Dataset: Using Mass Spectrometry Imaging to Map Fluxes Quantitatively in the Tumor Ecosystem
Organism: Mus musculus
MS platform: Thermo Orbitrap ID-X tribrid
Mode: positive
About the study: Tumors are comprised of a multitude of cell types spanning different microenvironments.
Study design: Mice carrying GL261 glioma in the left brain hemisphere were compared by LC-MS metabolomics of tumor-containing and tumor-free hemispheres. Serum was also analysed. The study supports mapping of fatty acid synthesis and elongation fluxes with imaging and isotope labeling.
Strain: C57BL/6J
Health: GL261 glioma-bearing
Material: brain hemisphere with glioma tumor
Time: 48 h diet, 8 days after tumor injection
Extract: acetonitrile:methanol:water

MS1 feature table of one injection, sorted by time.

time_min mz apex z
12.62 194.085 4.1e4 1
12.62 158.154 7.2e3 -
12.62 116.071 6.5e3 -
12.62 194.082 5.8e3 -
12.62 168.069 5.4e3 -
12.62 152.071 4.3e3 -
12.62 130.050 3.4e3 -
12.62 155.070 3.2e3 -
12.62 138.066 3.1e3 -
12.62 114.055 2.9e3 -
12.62 236.149 2.8e3 -
12.62 427.378 2.4e3 -
12.62 329.182 2.2e3 -
12.62 375.921 2.2e3 -
12.62 232.929 2.0e3 -
12.65 171.113 5.1e4 1
12.65 114.066 3.5e4 -
12.65 104.071 2.5e4 -
12.65 121.086 1.2e4 -
12.65 203.085 1.2e4 1
12.65 190.107 1.1e4 -
12.65 157.028 6.9e3 -
12.65 72.081 6.7e3 -
12.65 95.060 6.3e3 -
12.65 552.857 6.2e3 -
12.65 103.075 5.7e3 -
12.65 396.887 5.3e3 -
12.65 105.055 5.2e3 -
12.65 123.080 4.9e3 -
12.65 123.100 4.7e3 -
12.65 412.864 4.2e3 -
12.65 276.196 4.0e3 -
12.65 184.073 3.9e3 -
12.65 203.139 3.7e3 -
12.65 126.055 3.5e3 -
12.65 93.045 3.3e3 -
12.65 160.076 3.1e3 -
12.65 120.056 2.2e3 -
12.69 376.893 1.2e4 -
12.69 132.102 6.9e3 -
12.69 240.142 5.6e3 -
12.69 163.133 5.1e3 -
12.69 118.086 4.6e3 -
12.69 147.113 4.2e3 -
12.69 154.086 4.1e3 -
12.69 111.055 4.1e3 -
12.69 199.180 4.0e3 -
12.69 91.054 3.8e3 -
12.69 102.055 3.7e3 -
12.69 198.149 3.0e3 -
12.69 400.244 2.2e3 -
12.69 529.903 2.1e3 -
12.72 235.966 1.1e4 -
12.72 116.002 5.7e3 -
12.72 239.135 4.5e3 -
12.72 277.972 2.9e3 -
12.72 257.149 2.5e3 -
12.72 277.179 2.3e3 -
12.72 100.039 2.2e3 -
12.75 105.055 5.8e3 -
12.75 116.071 5.2e3 -
12.75 105.045 4.7e3 -
12.75 141.051 3.7e3 -
12.75 113.071 3.5e3 -
12.75 96.044 3.4e3 -
12.75 164.067 3.1e3 -
12.75 149.023 2.8e3 -
12.75 217.997 2.1e3 -
12.75 196.080 2.0e3 -
12.78 157.028 9.2e3 -
12.78 191.091 8.3e3 -
12.78 100.076 6.1e3 -
12.78 97.991 5.9e3 -
12.78 86.096 5.5e3 -
12.78 86.060 5.5e3 -
12.78 134.012 5.3e3 -
12.78 193.134 4.2e3 -
12.78 155.070 4.0e3 -
12.78 172.097 2.8e3 -
12.78 155.034 2.8e3 -
12.78 74.060 2.7e3 -
12.78 244.191 2.4e3 -
12.78 280.993 2.2e3 -
12.78 161.096 2.2e3 -
12.82 239.139 4.0e4 -
12.82 87.044 1.6e4 -
12.82 80.049 9.4e3 -
12.82 139.018 8.2e3 -
12.82 88.076 6.5e3 -
12.82 89.060 5.3e3 -
12.82 574.839 4.7e3 -
12.82 84.044 4.5e3 -
12.82 393.920 4.4e3 -
12.82 123.080 4.4e3 -
12.82 93.040 4.2e3 -
12.82 111.092 3.4e3 -
12.82 365.207 3.1e3 -
12.82 180.044 2.5e3 -
12.82 313.175 2.2e3 -
12.82 259.117 2.1e3 -
12.85 116.002 7.2e3 -
12.85 139.123 6.9e3 -
12.85 158.154 6.1e3 -
12.85 99.055 5.5e3 -
12.85 220.932 5.2e3 -
12.85 125.071 4.5e3 -
12.85 126.091 3.1e3 -
12.85 238.092 2.9e3 -
12.85 418.870 2.5e3 -
12.85 552.885 2.5e3 -
12.85 396.877 2.4e3 -
12.85 294.154 2.2e3 -
12.85 383.218 2.1e3 -
12.85 198.112 2.0e3 -
12.88 151.061 4.6e3 -
12.88 130.050 4.1e3 -
12.88 175.039 2.2e3 -
12.91 438.855 1.8e4 -
12.91 145.134 1.5e4 -
12.91 259.966 1.1e4 -
12.91 748.827 8.6e3 -
12.91 298.912 8.2e3 -
12.91 236.950 7.9e3 -
12.91 374.910 5.2e3 -
12.91 239.135 4.0e3 -
12.91 618.790 3.5e3 -
12.91 258.891 3.5e3 -
12.91 169.086 2.1e3 -
12.94 128.953 2.4e4 -
12.94 572.863 2.2e4 -
12.94 116.071 4.8e3 -
12.94 396.891 4.7e3 -
12.94 131.118 4.3e3 -
12.94 141.051 3.8e3 -
12.94 794.754 3.6e3 -
12.94 277.128 3.2e3 -
12.94 434.855 3.1e3 -
12.98 396.899 5.3e4 -
12.98 220.932 2.1e4 -
12.98 594.845 1.5e4 -
12.98 616.827 1.3e4 -
12.98 242.913 1.0e4 -
12.98 280.902 8.6e3 -
12.98 460.837 7.2e3 -
12.98 420.857 6.5e3 -
12.98 770.809 5.2e3 -
12.98 88.076 4.5e3 -
12.98 478.848 4.1e3 -
12.98 658.783 3.4e3 -
12.98 618.802 2.8e3 -
12.98 456.837 2.6e3 -
12.98 538.814 2.3e3 -
12.98 816.735 2.2e3 -
13.01 418.881 4.8e4 -
13.01 440.863 3.7e4 -
13.01 277.977 3.4e4 -
13.01 128.952 2.4e4 -
13.01 638.809 1.2e4 -
13.01 540.822 9.4e3 -
13.01 660.791 8.9e3 -
13.01 302.884 7.9e3 -
13.01 500.830 7.8e3 -
13.01 320.894 6.7e3 -
13.01 324.866 5.8e3 -
13.01 342.876 5.0e3 -
13.01 680.765 4.9e3 -
13.01 382.869 4.9e3 -
13.01 546.828 4.8e3 -
13.01 104.037 4.4e3 -
13.01 280.873 4.4e3 -
13.01 199.180 4.3e3 -
13.01 105.045 4.2e3 -
13.01 86.096 4.1e3 -
13.01 93.040 3.7e3 -
13.01 111.092 3.5e3 -
13.01 130.086 3.4e3 -
13.01 518.840 3.0e3 -
13.01 134.012 2.9e3 -
13.01 114.055 2.8e3 -
13.01 161.050 2.2e3 -
13.04 146.980 3.6e4 -
13.04 462.845 3.3e4 -
13.04 484.827 1.9e4 -
13.04 682.773 8.2e3 -
13.04 86.060 6.3e3 -
13.04 568.809 6.2e3 -
13.04 590.791 6.1e3 -
13.04 736.774 5.2e3 -
13.04 562.804 5.0e3 -
13.04 506.808 4.8e3 -
13.04 652.791 4.8e3 -
13.04 113.107 4.0e3 -
13.04 298.874 2.1e3 -
13.07 158.154 5.7e3 -
13.07 193.094 3.5e3 -
13.07 118.065 3.4e3 -
13.07 282.909 2.8e3 -
13.07 144.066 2.8e3 -
13.07 74.060 2.2e3 -
13.11 644.792 9.7e3 -
